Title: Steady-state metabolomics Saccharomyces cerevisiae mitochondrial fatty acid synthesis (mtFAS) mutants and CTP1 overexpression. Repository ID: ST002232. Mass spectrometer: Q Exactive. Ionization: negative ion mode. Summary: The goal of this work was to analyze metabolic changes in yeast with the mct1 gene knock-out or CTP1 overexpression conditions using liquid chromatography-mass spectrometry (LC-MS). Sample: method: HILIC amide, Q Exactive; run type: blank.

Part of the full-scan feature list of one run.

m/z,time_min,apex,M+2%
108.034,2.22,1.6e6,-
92.029,2.22,1.2e6,-
93.013,2.22,1.0e6,-
124.015,2.22,2.4e6,-
145.016,2.22,2.2e6,-
80.002,2.22,1.1e6,-
133.016,2.22,2.0e6,-
82.041,2.24,4.0e6,-
114.934,2.24,2.7e6,-
163.077,2.24,1.6e6,-
118.927,2.24,1.6e6,-
123.032,2.25,1.7e6,-
204.053,2.25,1.4e6,-
121.005,2.25,1.1e6,-
149.061,2.25,3.4e6,-
219.052,2.25,1.0e6,-
243.063,2.25,9.9e5,-
93.021,2.25,9.6e5,-
231.063,2.25,9.4e5,-
233.068,2.25,9.2e5,-
103.018,2.26,1.1e6,-
135.945,2.26,2.8e6,-
99.926,2.26,1.9e6,-
116.932,2.26,1.1e6,-
137.941,2.26,9.8e5,-
117.021,2.27,4.1e6,-
186.042,2.27,2.7e6,-
175.026,2.27,1.5e6,-
228.053,2.27,1.1e6,-
225.053,2.27,1.0e6,-
112.986,2.27,9.7e5,-
142.016,2.27,9.5e5,-
238.085,2.27,3.8e6,-
146.047,2.27,3.7e6,-
146.056,2.27,3.3e6,-
174.042,2.27,2.2e6,-
177.042,2.27,2.1e6,-
209.058,2.27,1.6e6,-
114.010,2.27,1.3e6,-
162.042,2.27,1.3e6,-
134.047,2.27,1.2e6,-
148.016,2.27,1.1e6,-
201.097,2.27,1.0e6,-
180.032,2.27,1.0e6,-
277.095,2.27,1.0e6,-
184.071,2.27,9.8e5,-
266.079,2.27,9.8e5,-
184.027,2.27,8.8e5,-
92.029,2.28,1.1e6,-
109.005,2.28,9.3e5,-
82.030,2.29,3.5e6,-
160.015,2.29,1.1e6,-
279.111,2.29,2.3e6,-
249.089,2.29,2.2e6,-
305.127,2.29,2.1e6,-
173.058,2.29,2.0e6,-
303.111,2.29,1.6e6,-
282.111,2.29,1.5e6,-
185.058,2.29,1.4e6,-
317.127,2.29,1.2e6,-
344.137,2.29,1.1e6,-
307.142,2.29,1.1e6,-
318.122,2.29,1.0e6,-
319.142,2.29,1.0e6,-
261.089,2.29,1.0e6,-
333.122,2.29,9.8e5,-
214.085,2.29,9.4e5,-
247.074,2.29,9.3e5,-
284.126,2.29,9.3e5,-
248.069,2.29,9.2e5,-
307.106,2.29,9.2e5,-
220.063,2.29,8.9e5,-
323.137,2.29,8.6e5,-
173.066,2.30,2.4e6,-
250.085,2.30,2.4e6,-
194.047,2.30,9.6e5,-
106.046,2.30,2.5e6,-
114.937,2.30,2.4e6,-
115.921,2.30,2.3e6,-
112.986,2.30,1.5e6,-
136.015,2.30,1.5e6,-
160.027,2.31,8.8e5,-
121.030,2.32,4.2e6,-
135.971,2.32,1.1e6,-
137.987,2.32,1.1e6,-
82.030,2.33,4.2e6,-
111.020,2.33,2.7e6,-
102.010,2.33,2.0e6,-
131.041,2.33,2.9e6,-
121.016,2.33,9.5e5,-
106.005,2.33,9.4e5,-
135.895,2.34,2.1e6,-
171.103,2.34,9.7e5,-
108.057,2.35,4.3e6,-
134.073,2.35,4.0e6,-
224.094,2.35,2.5e6,-
257.116,2.35,1.4e6,-
226.110,2.35,1.4e6,-
101.061,2.35,1.2e6,-
152.083,2.35,1.0e6,-
